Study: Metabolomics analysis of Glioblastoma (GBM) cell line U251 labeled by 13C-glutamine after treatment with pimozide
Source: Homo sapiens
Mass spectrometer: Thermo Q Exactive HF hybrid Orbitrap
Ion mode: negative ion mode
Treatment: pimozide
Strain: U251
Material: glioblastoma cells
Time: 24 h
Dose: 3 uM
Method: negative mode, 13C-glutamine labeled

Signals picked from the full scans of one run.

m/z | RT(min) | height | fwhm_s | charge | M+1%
173.045 | 1.36 | 1.9e5 | 2 | - | -
344.730 | 1.36 | 1.8e5 | 1 | - | -
218.874 | 1.36 | 3.4e5 | 3 | - | -
234.869 | 1.36 | 3.3e5 | 3 | - | -
288.961 | 1.36 | 2.9e5 | 2 | - | -
258.005 | 1.36 | 2.2e5 | 2 | - | -
276.832 | 1.36 | 2.2e5 | 2 | - | -
219.999 | 1.36 | 2.3e5 | 1 | - | -
360.970 | 1.37 | 2.7e5 | 2 | - | -
172.831 | 1.37 | 3.9e5 | 2 | - | -
562.903 | 1.37 | 2.4e5 | 2 | - | -
258.182 | 1.37 | 2.1e5 | 1 | - | -
198.017 | 1.37 | 1.2e6 | 1 | - | -
149.046 | 1.37 | 6.7e5 | 6 | - | -
170.833 | 1.37 | 5.4e5 | 3 | - | -
665.869 | 1.37 | 4.4e5 | 1 | - | -
503.959 | 1.37 | 4.0e5 | 7 | - | -
200.014 | 1.37 | 3.5e5 | 2 | - | -
168.836 | 1.37 | 3.3e5 | 2 | - | -
667.866 | 1.37 | 2.6e5 | 2 | - | -
589.003 | 1.37 | 2.4e5 | 1 | - | -
153.981 | 1.37 | 1.4e6 | 1 | 1 | 5
465.981 | 1.37 | 6.7e5 | 2 | - | -
233.025 | 1.37 | 6.1e5 | 2 | - | -
578.012 | 1.37 | 3.9e5 | 1 | 2 | 42
108.996 | 1.37 | 2.9e5 | 1 | - | -
210.991 | 1.37 | 2.7e5 | 1 | - | -
145.014 | 1.37 | 2.6e5 | 2 | - | -
595.884 | 1.37 | 2.3e5 | 6 | - | -
191.020 | 1.37 | 1.3e6 | 5 | - | -
147.030 | 1.37 | 8.9e5 | 4 | - | -
235.022 | 1.37 | 2.4e5 | 1 | - | -
130.999 | 1.37 | 2.0e5 | 2 | - | -
168.981 | 1.38 | 8.4e5 | 1 | - | -
538.438 | 1.38 | 3.6e5 | 2 | - | -
515.963 | 1.38 | 2.9e5 | 5 | - | -
526.924 | 1.38 | 2.3e5 | 2 | - | -
508.925 | 1.38 | 1.9e5 | 1 | - | -
481.976 | 1.38 | 1.7e6 | 4 | - | -
527.447 | 1.38 | 7.1e5 | 3 | - | -
136.991 | 1.38 | 4.8e5 | 1 | - | -
516.965 | 1.38 | 4.0e5 | 3 | - | -
264.951 | 1.38 | 3.5e5 | 3 | - | -
247.093 | 1.38 | 3.2e5 | 1 | - | -
129.019 | 1.38 | 2.8e5 | 4 | - | -
418.111 | 1.38 | 2.5e5 | 2 | - | -
165.040 | 1.38 | 2.4e5 | 5 | - | -
659.040 | 1.38 | 2.2e5 | 2 | - | -
593.503 | 1.38 | 2.0e5 | 2 | - | -
516.456 | 1.38 | 1.4e6 | 2 | - | -
547.450 | 1.38 | 3.3e5 | 5 | - | -
595.953 | 1.38 | 2.9e5 | 6 | - | -
196.054 | 1.38 | 2.2e5 | 2 | - | -
524.443 | 1.38 | 2.1e5 | 1 | - | -
240.977 | 1.38 | 2.0e5 | 1 | - | -
402.994 | 1.38 | 1.5e6 | 2 | 1 | 9
487.978 | 1.38 | 8.1e5 | 2 | - | -
344.075 | 1.38 | 7.1e5 | 5 | 1 | 7
521.980 | 1.38 | 4.0e5 | 4 | - | -
291.084 | 1.38 | 2.9e5 | 2 | - | -
626.951 | 1.38 | 2.5e5 | 3 | - | -
207.014 | 1.38 | 2.2e5 | 5 | - | -
521.434 | 1.38 | 2.2e5 | 2 | - | -
237.061 | 1.39 | 1.8e6 | 3 | 1 | 11
177.034 | 1.39 | 8.6e5 | 1 | - | -
261.072 | 1.39 | 5.2e5 | 2 | - | -
243.062 | 1.39 | 2.1e5 | 1 | - | -
88.988 | 1.39 | 1.0e6 | 4 | - | -
279.450 | 1.39 | 2.5e5 | 3 | - | -
529.472 | 1.39 | 2.2e5 | 3 | - | -
536.957 | 1.39 | 2.1e5 | 4 | - | -
263.097 | 1.39 | 1.2e6 | 1 | 1 | 15
485.971 | 1.39 | 1.2e6 | 2 | - | -
217.083 | 1.39 | 9.7e5 | 1 | - | -
792.458 | 1.39 | 7.8e5 | 3 | - | -
770.092 | 1.39 | 6.6e5 | 1 | 1 | 28
335.050 | 1.39 | 6.4e5 | 1 | 1 | 13
660.025 | 1.39 | 4.9e5 | 1 | 2 | 40
520.928 | 1.39 | 4.0e5 | 3 | - | -
252.054 | 1.39 | 3.4e5 | 2 | - | -
388.944 | 1.39 | 2.2e5 | 2 | - | -
671.015 | 1.39 | 2.0e5 | 1 | - | -
240.037 | 1.39 | 2.0e5 | 3 | - | -
649.031 | 1.39 | 2.0e5 | 1 | - | -
259.022 | 1.39 | 1.9e5 | 1 | - | -
138.971 | 1.39 | 1.8e5 | 4 | - | -
841.449 | 1.39 | 1.8e5 | 1 | - | -
625.946 | 1.39 | 1.7e6 | 4 | - | -
275.017 | 1.39 | 1.0e6 | 21 | 1 | 7
565.046 | 1.39 | 9.5e5 | 4 | 1 | 25
233.077 | 1.39 | 8.1e5 | 2 | 1 | 10
114.056 | 1.39 | 6.8e5 | 3 | - | -
253.049 | 1.39 | 5.8e5 | 2 | - | -
576.960 | 1.39 | 4.9e5 | 4 | - | -
426.020 | 1.39 | 4.0e5 | 4 | - | -
579.023 | 1.39 | 3.8e5 | 4 | - | -
179.056 | 1.39 | 3.0e5 | 5 | - | -
509.417 | 1.39 | 2.9e5 | 2 | - | -
149.987 | 1.39 | 2.7e5 | 2 | - | -
194.029 | 1.39 | 2.4e5 | 5 | - | -
406.071 | 1.39 | 2.3e5 | 3 | - | -
517.467 | 1.39 | 1.9e5 | 1 | - | -
532.948 | 1.40 | 7.4e5 | 3 | 1 | 23
338.988 | 1.40 | 6.9e5 | 14 | - | -
386.033 | 1.40 | 6.4e5 | 2 | 1 | 12
391.050 | 1.40 | 5.5e5 | 2 | - | -
511.005 | 1.40 | 4.3e5 | 3 | 1 | 35
212.023 | 1.40 | 3.7e5 | 3 | - | -
781.970 | 1.40 | 3.1e5 | 3 | - | -
533.449 | 1.40 | 2.3e5 | 3 | 2 | 75
609.082 | 1.40 | 2.3e5 | 3 | - | -
565.927 | 1.40 | 3.4e5 | 5 | - | -
781.466 | 1.40 | 7.5e5 | 3 | 1 | 19
193.037 | 1.40 | 4.0e5 | 5 | - | -
814.443 | 1.40 | 3.9e5 | 4 | - | -
792.962 | 1.40 | 3.4e5 | 2 | - | -
425.080 | 1.40 | 1.6e6 | 2 | 1 | 17
539.461 | 1.40 | 1.5e6 | 4 | - | -
430.097 | 1.40 | 1.2e6 | 2 | - | -
803.448 | 1.40 | 7.0e5 | 4 | 1 | 18
603.964 | 1.40 | 5.3e5 | 3 | - | -
554.932 | 1.40 | 3.3e5 | 5 | - | -
588.449 | 1.40 | 2.8e5 | 4 | - | -
544.440 | 1.40 | 2.0e5 | 3 | - | -
535.956 | 1.41 | 1.6e6 | 4 | - | -
133.014 | 1.41 | 1.2e6 | 2 | - | -
546.946 | 1.41 | 1.1e6 | 5 | 1 | 24
536.458 | 1.41 | 4.7e5 | 4 | - | -
452.079 | 1.41 | 2.2e5 | 2 | - | -
558.439 | 1.41 | 2.1e5 | 4 | - | -
617.939 | 1.41 | 1.8e5 | 1 | - | -
532.445 | 1.41 | 5.0e5 | 5 | - | -
451.121 | 1.41 | 2.9e5 | 1 | - | -
152.996 | 1.41 | 2.6e5 | 4 | - | -
346.072 | 1.41 | 2.5e5 | 5 | - | -
134.047 | 1.41 | 1.6e6 | 6 | - | -
550.451 | 1.41 | 5.9e5 | 5 | 2 | 78
299.037 | 1.41 | 5.5e5 | 2 | - | -
196.976 | 1.41 | 3.8e5 | 2 | - | -
447.063 | 1.41 | 3.0e5 | 2 | - | -
579.929 | 1.41 | 2.7e5 | 4 | - | -
545.942 | 1.41 | 2.5e5 | 4 | - | -
291.088 | 1.41 | 2.1e5 | 1 | - | -
557.939 | 1.41 | 6.0e5 | 5 | - | -
539.963 | 1.41 | 5.2e5 | 4 | - | -
803.949 | 1.41 | 3.2e5 | 3 | - | -
543.435 | 1.41 | 2.6e5 | 6 | - | -
603.903 | 1.41 | 2.1e5 | 4 | - | -
606.925 | 1.41 | 1.9e5 | 2 | - | -
811.435 | 1.41 | 1.9e5 | 2 | - | -
825.433 | 1.41 | 1.8e5 | 1 | - | -
647.929 | 1.41 | 8.8e5 | 6 | 1 | 16
102.020 | 1.41 | 8.3e5 | 3 | - | -
258.074 | 1.41 | 3.4e5 | 2 | - | -
475.122 | 1.42 | 4.6e5 | 2 | 1 | 14
478.125 | 1.42 | 4.5e5 | 1 | - | -
457.114 | 1.42 | 3.5e5 | 2 | - | -
357.103 | 1.42 | 3.5e5 | 2 | - | -
189.089 | 1.42 | 2.4e5 | 1 | - | -
578.931 | 1.42 | 6.9e5 | 5 | - | -
623.885 | 1.42 | 2.6e5 | 5 | - | -
143.046 | 1.42 | 2.6e5 | 2 | - | -
280.049 | 1.42 | 2.4e5 | 3 | - | -
607.910 | 1.43 | 1.4e6 | 6 | 1 | 21
598.939 | 1.43 | 5.9e5 | 5 | - | -
601.902 | 1.43 | 4.3e5 | 7 | - | -
539.137 | 1.43 | 2.9e5 | 2 | - | -
194.997 | 1.44 | 4.6e5 | 2 | - | -
274.104 | 1.44 | 3.6e5 | 1 | - | -
284.137 | 1.44 | 2.9e5 | 2 | - | -
132.068 | 1.44 | 1.9e5 | 6 | - | -
271.006 | 1.44 | 2.6e5 | 2 | - | -
90.019 | 1.44 | 2.9e5 | 5 | - | -
105.019 | 1.44 | 2.7e5 | 6 | - | -
162.912 | 1.44 | 1.9e5 | 4 | - | -
219.050 | 1.45 | 1.9e5 | 6 | - | -
587.922 | 1.45 | 8.6e5 | 2 | - | -
146.028 | 1.45 | 2.8e5 | 2 | - | -
669.910 | 1.45 | 2.1e5 | 4 | - | -
164.957 | 1.45 | 8.2e5 | 18 | - | -
665.868 | 1.45 | 4.5e5 | 5 | 1 | 21
234.869 | 1.45 | 2.1e5 | 4 | - | -
267.988 | 1.45 | 1.9e5 | 4 | - | -
154.062 | 1.45 | 1.9e5 | 4 | - | -
210.842 | 1.46 | 6.2e5 | 4 | - | -
208.037 | 1.46 | 3.6e5 | 6 | - | -
283.054 | 1.46 | 3.3e5 | 2 | - | -
278.829 | 1.46 | 2.5e5 | 4 | - | -
136.918 | 1.46 | 2.4e5 | 6 | - | -
154.919 | 1.46 | 2.1e5 | 6 | - | -
152.884 | 1.46 | 1.3e6 | 5 | - | -
212.887 | 1.46 | 7.8e5 | 5 | - | -
231.003 | 1.46 | 4.4e5 | 5 | - | -
110.899 | 1.46 | 4.4e5 | 7 | - | -
154.881 | 1.46 | 4.3e5 | 5 | - | -
145.062 | 1.46 | 4.1e5 | 2 | - | -
272.842 | 1.46 | 3.3e5 | 4 | - | -
216.928 | 1.46 | 2.7e5 | 6 | - | -
119.947 | 1.46 | 1.9e5 | 4 | - | -
270.797 | 1.46 | 5.8e5 | 4 | - | -
